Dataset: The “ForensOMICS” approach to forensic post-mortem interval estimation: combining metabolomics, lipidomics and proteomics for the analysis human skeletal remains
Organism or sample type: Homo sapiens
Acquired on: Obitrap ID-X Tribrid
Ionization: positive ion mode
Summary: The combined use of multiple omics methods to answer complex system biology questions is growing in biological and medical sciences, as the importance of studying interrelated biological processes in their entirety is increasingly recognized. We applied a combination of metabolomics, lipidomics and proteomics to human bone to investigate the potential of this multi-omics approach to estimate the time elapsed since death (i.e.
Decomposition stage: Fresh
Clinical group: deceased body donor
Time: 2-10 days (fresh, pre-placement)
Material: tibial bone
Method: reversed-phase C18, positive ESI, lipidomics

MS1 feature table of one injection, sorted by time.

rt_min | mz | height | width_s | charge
8.41 | 966.7270 | 6.6e5 | 14 | -
8.42 | 539.0506 | 1.0e6 | 9 | -
8.42 | 636.7814 | 1.0e6 | 34 | -
8.42 | 960.8217 | 7.7e5 | 3 | -
8.42 | 881.7584 | 7.3e5 | 3 | -
8.42 | 810.6813 | 6.6e5 | 3 | -
8.42 | 589.4812 | 6.5e5 | 5 | -
8.43 | 844.6673 | 2.4e6 | 5 | 1
8.43 | 584.5259 | 2.2e6 | 4 | -
8.43 | 854.6712 | 2.0e6 | 6 | -
8.43 | 524.3755 | 1.1e6 | 18 | -
8.43 | 722.5936 | 1.1e6 | 11 | -
8.43 | 735.0240 | 8.6e5 | 49 | -
8.43 | 711.5964 | 8.5e5 | 6 | -
8.43 | 767.6566 | 7.9e5 | 7 | -
8.43 | 1007.8333 | 7.3e5 | 5 | -
8.44 | 856.6859 | 1.6e6 | 6 | -
8.46 | 942.7393 | 4.0e6 | 7 | -
8.46 | 883.7033 | 2.2e6 | 17 | -
8.46 | 734.5955 | 1.4e6 | 12 | -
8.46 | 828.7167 | 8.6e5 | 15 | -
8.47 | 738.6249 | 2.9e6 | 11 | 1
8.47 | 882.7016 | 2.2e6 | 7 | -
8.47 | 788.6422 | 1.6e6 | 8 | 1
8.47 | 760.6114 | 1.4e6 | 12 | -
8.47 | 733.5581 | 8.8e5 | 5 | -
8.47 | 959.8106 | 7.7e5 | 6 | -
8.47 | 1008.8020 | 7.4e5 | 10 | -
8.47 | 775.9872 | 7.2e5 | 3 | -
8.47 | 700.6097 | 1.3e6 | 4 | 1
8.47 | 519.0436 | 1.0e6 | 15 | -
8.47 | 651.1226 | 7.7e5 | 5 | -
8.47 | 563.7378 | 7.5e5 | 15 | -
8.49 | 742.6199 | 3.1e6 | 6 | 1
8.49 | 771.6538 | 7.1e5 | 6 | -
8.49 | 747.5713 | 6.8e5 | 4 | -
8.50 | 575.5044 | 2.1e6 | 10 | 1
8.50 | 615.4921 | 1.6e6 | 11 | -
8.50 | 799.6498 | 1.4e6 | 6 | -
8.50 | 887.7343 | 9.9e5 | 28 | -
8.50 | 869.6474 | 9.3e5 | 5 | -
8.50 | 593.0895 | 7.8e5 | 3 | -
8.50 | 731.5809 | 6.9e5 | 5 | -
8.51 | 769.6383 | 2.5e6 | 11 | -
8.51 | 979.8329 | 8.9e5 | 3 | -
8.51 | 873.6841 | 7.5e5 | 8 | -
8.51 | 897.6782 | 7.4e5 | 5 | -
8.51 | 583.4111 | 7.3e5 | 8 | -
8.51 | 823.6483 | 7.2e5 | 14 | -
8.51 | 1026.8532 | 7.0e5 | 12 | -
8.52 | 809.6991 | 4.1e6 | 4 | 1
8.52 | 781.6699 | 3.8e6 | 5 | -
8.52 | 783.6531 | 3.6e6 | 6 | 1
8.52 | 814.6673 | 1.4e6 | 16 | 1
8.52 | 848.6605 | 1.1e6 | 9 | -
8.52 | 853.6924 | 7.4e5 | 3 | -
8.52 | 787.6274 | 7.3e5 | 3 | -
8.53 | 759.5753 | 3.2e6 | 5 | 1
8.53 | 874.6766 | 9.6e5 | 6 | -
8.53 | 612.5482 | 9.4e5 | 8 | -
8.53 | 985.7331 | 8.3e5 | 7 | -
8.53 | 843.7071 | 7.7e5 | 33 | -
8.54 | 900.7317 | 1.8e6 | 16 | -
8.54 | 926.7515 | 8.6e5 | 5 | -
8.55 | 862.6767 | 2.8e6 | 8 | -
8.55 | 982.2579 | 1.6e6 | 7 | 1
8.55 | 983.7947 | 1.0e6 | 32 | -
8.55 | 539.3853 | 8.7e5 | 13 | -
8.55 | 800.6555 | 8.3e5 | 4 | -
8.55 | 876.6956 | 7.1e5 | 4 | -
8.56 | 785.5910 | 3.8e6 | 9 | 1
8.56 | 807.6850 | 2.3e6 | 6 | -
8.57 | 757.5968 | 9.4e5 | 10 | -
8.57 | 636.4469 | 8.3e5 | 10 | -
8.57 | 852.7274 | 7.0e5 | 3 | -
8.58 | 611.5447 | 3.9e6 | 10 | -
8.58 | 835.7145 | 2.7e6 | 5 | 1
8.58 | 761.6542 | 1.2e6 | 5 | -
8.58 | 1024.8398 | 1.0e6 | 12 | -
8.58 | 866.5998 | 9.3e5 | 6 | -
8.58 | 910.1252 | 8.8e5 | 19 | -
8.58 | 819.5120 | 8.6e5 | 23 | -
8.58 | 967.6655 | 8.6e5 | 8 | -
8.58 | 775.9870 | 7.2e5 | 3 | -
8.59 | 548.5411 | 4.2e6 | 5 | 1
8.59 | 601.5201 | 2.6e6 | 6 | -
8.59 | 748.6101 | 2.4e6 | 6 | 1
8.60 | 928.7287 | 2.7e6 | 23 | -
8.60 | 1004.7749 | 1.8e6 | 40 | -
8.60 | 886.7290 | 1.4e6 | 17 | -
8.60 | 831.6947 | 1.2e6 | 7 | -
8.60 | 984.7503 | 1.0e6 | 26 | 2
8.60 | 831.6331 | 8.6e5 | 6 | -
8.61 | 1168.8512 | 4.1e6 | 9 | -
8.61 | 980.7752 | 3.7e6 | 28 | 1
8.61 | 716.6197 | 2.9e6 | 12 | 1
8.61 | 899.6965 | 2.2e6 | 35 | 1
8.61 | 924.6418 | 8.8e5 | 15 | -
8.61 | 932.1387 | 8.7e5 | 10 | -
8.61 | 539.0507 | 7.3e5 | 4 | -
